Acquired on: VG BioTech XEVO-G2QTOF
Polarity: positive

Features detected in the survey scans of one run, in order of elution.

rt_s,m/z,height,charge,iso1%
736,146.981,1.9e2,-,-
736,367.189,3.3e2,-,-
736,525.229,2.4e2,-,-
736,566.147,1.4e2,-,-
736,321.141,1.3e2,-,-
736,351.186,2.8e2,-,-
736,415.191,1.2e2,-,-
737,354.406,2.1e2,-,-
737,182.190,1.9e2,-,-
737,143.127,1.6e2,-,-
738,122.928,1.6e2,-,-
738,379.155,1.6e2,-,-
739,124.083,4.3e2,-,-
739,200.162,3.0e2,-,-
739,200.170,2.6e2,-,-
739,235.181,2.0e2,-,-
740,130.154,2.2e2,-,-
740,399.190,1.9e2,-,-
740,136.023,1.7e2,-,-
740,130.161,1.7e2,-,-
740,338.333,1.5e2,-,-
741,289.136,3.7e2,-,-
741,347.186,2.1e2,-,-
741,337.211,1.9e2,-,-
741,369.199,1.5e2,-,-
742,363.149,2.7e2,-,-
742,525.239,1.9e2,-,-
742,191.959,1.8e2,-,-
743,112.086,2.6e2,-,-
743,413.175,1.8e2,-,-
743,225.161,1.6e2,-,-
743,226.177,1.3e2,-,-
743,429.245,1.3e2,-,-
743,240.160,2.1e2,-,-
743,441.262,1.2e2,-,-
744,565.158,1.6e2,-,-
744,558.075,2.4e2,-,-
744,191.962,1.5e2,-,-
744,279.099,1.3e2,-,-
745,537.150,1.8e2,-,-
745,385.197,1.3e2,-,-
745,399.200,1.3e2,-,-
746,171.152,2.1e2,-,-
746,354.405,1.9e2,-,-
746,569.347,1.9e2,-,-
747,536.160,3.6e2,-,-
747,353.208,3.0e2,-,-
747,525.213,2.1e2,-,-
747,570.371,1.9e2,-,-
747,112.091,1.7e2,-,-
747,122.924,1.8e2,-,-
747,399.182,1.4e2,-,-
748,377.139,1.7e2,-,-
748,275.125,1.5e2,-,-
748,158.154,1.2e2,-,-
748,365.163,2.5e2,-,-
748,129.106,1.2e2,-,-
749,70.065,1.5e2,-,-
749,537.164,1.4e2,-,-
750,381.163,2.2e2,-,-
750,525.235,2.1e2,-,-
750,198.148,1.9e2,-,-
750,365.178,1.6e2,-,-
750,379.151,1.4e2,-,-
751,184.986,2.2e2,-,-
751,465.339,1.5e2,-,-
751,339.151,1.4e2,-,-
752,559.098,3.0e2,-,-
752,413.166,1.3e2,-,-
752,182.190,2.0e2,-,-
752,236.148,1.6e2,-,-
753,351.188,3.6e2,-,-
753,367.184,3.4e2,-,-
753,525.222,3.1e2,-,-
753,200.167,2.9e2,-,-
753,399.201,1.9e2,-,-
753,354.410,2.7e2,-,-
753,235.181,2.4e2,-,-
753,143.124,1.9e2,-,-
753,206.886,1.6e2,-,-
753,235.136,1.5e2,-,-
754,234.963,4.3e2,-,-
754,235.176,2.0e2,-,-
754,399.183,1.5e2,-,-
755,335.205,3.7e2,-,-
755,236.965,3.6e2,-,-
755,124.082,2.8e2,-,-
755,525.228,2.7e2,-,-
755,236.143,2.3e2,-,-
755,363.154,2.3e2,-,-
755,337.209,2.1e2,-,-
755,233.078,1.9e2,-,-
755,289.136,3.4e2,-,-
755,143.119,2.1e2,-,-
755,170.099,1.5e2,-,-
755,429.007,1.4e2,-,-
756,240.156,3.8e2,-,-
756,200.163,3.5e2,-,-
757,254.153,3.5e2,-,-
757,234.968,3.1e2,-,-
757,142.099,2.0e2,-,-
757,215.129,1.9e2,-,-
757,246.119,1.4e2,-,-
757,353.206,2.0e2,1,32
757,279.094,1.8e2,-,-
759,236.962,4.1e2,-,-
759,115.085,1.2e2,-,-
760,136.021,2.5e2,-,-
760,231.096,1.4e2,-,-
760,321.142,1.4e2,-,-
760,184.138,1.2e2,-,-
761,233.077,1.3e2,-,-
761,236.145,2.7e2,-,-
761,130.160,2.4e2,-,-
761,526.221,1.9e2,-,-
761,116.108,1.8e2,-,-
762,363.153,2.8e2,-,-
762,289.147,2.7e2,-,-
762,170.094,1.7e2,-,-
762,338.340,1.5e2,-,-
762,231.101,2.3e2,-,-
763,207.161,2.1e2,-,-
763,273.168,1.7e2,-,-
763,429.249,1.7e2,-,-
763,399.192,1.4e2,-,-
763,381.172,1.4e2,-,-
764,233.079,2.1e2,-,-
764,122.925,2.1e2,-,-
764,369.205,1.6e2,-,-
764,170.099,1.5e2,-,-
764,129.106,1.5e2,-,-
764,349.165,1.5e2,-,-
764,146.981,3.8e2,-,-
764,70.066,2.5e2,-,-
764,337.217,2.1e2,-,-
764,235.133,1.3e2,-,-
765,171.151,3.2e2,-,-
765,367.190,2.7e2,-,-
765,129.113,1.4e2,-,-
765,236.958,3.3e2,-,-
767,118.086,3.5e2,-,-
768,143.980,4.3e2,-,-
768,167.011,3.7e2,-,-
768,113.517,2.1e2,-,-
769,181.985,2.1e2,-,-
769,200.973,1.5e2,-,-
770,154.967,4.1e2,-,-
770,137.963,4.0e2,-,-
770,284.911,3.1e2,-,-
770,236.954,2.5e2,-,-
770,187.977,2.5e2,-,-
770,153.957,2.2e2,-,-
770,109.520,1.9e2,-,-
770,92.499,2.1e2,-,-
771,93.501,1.2e2,-,-
771,160.986,2.4e2,-,-
771,313.899,1.6e2,-,-
771,137.988,1.6e2,-,-
771,125.964,1.5e2,-,-
771,156.967,1.3e2,-,-
772,131.535,3.2e2,-,-
772,130.007,2.2e2,-,-
772,169.087,1.8e2,-,-
772,150.990,1.7e2,-,-
772,108.962,1.2e2,-,-
772,113.963,2.6e2,-,-
772,143.040,2.1e2,-,-
772,202.955,2.1e2,-,-
772,140.950,1.9e2,-,-
772,185.991,1.9e2,-,-
773,167.014,1.8e2,-,-
773,141.960,4.1e2,-,-
773,178.995,2.7e2,-,-
773,110.522,2.2e2,-,-
773,167.985,1.7e2,-,-
774,176.953,4.2e2,-,-
774,242.988,1.3e2,-,-
774,258.912,2.2e2,-,-
774,196.995,1.2e2,-,-
776,284.913,3.4e2,-,-
776,160.980,1.8e2,-,-
776,249.917,3.6e2,-,-
776,144.981,3.6e2,-,-
776,258.885,2.2e2,-,-
776,354.839,2.3e2,-,-
776,146.980,2.1e2,-,-
776,124.956,1.2e2,-,-
776,149.990,3.8e2,-,-
776,213.886,1.9e2,-,-
776,239.887,1.8e2,-,-
776,255.923,1.4e2,-,-
776,151.979,1.2e2,-,-
777,168.000,4.2e2,-,-
777,90.501,1.6e2,-,-
777,111.986,1.6e2,-,-
777,112.518,1.5e2,-,-
777,102.013,1.3e2,-,-
777,125.959,1.3e2,-,-
777,186.981,2.5e2,-,-
777,109.022,2.3e2,-,-
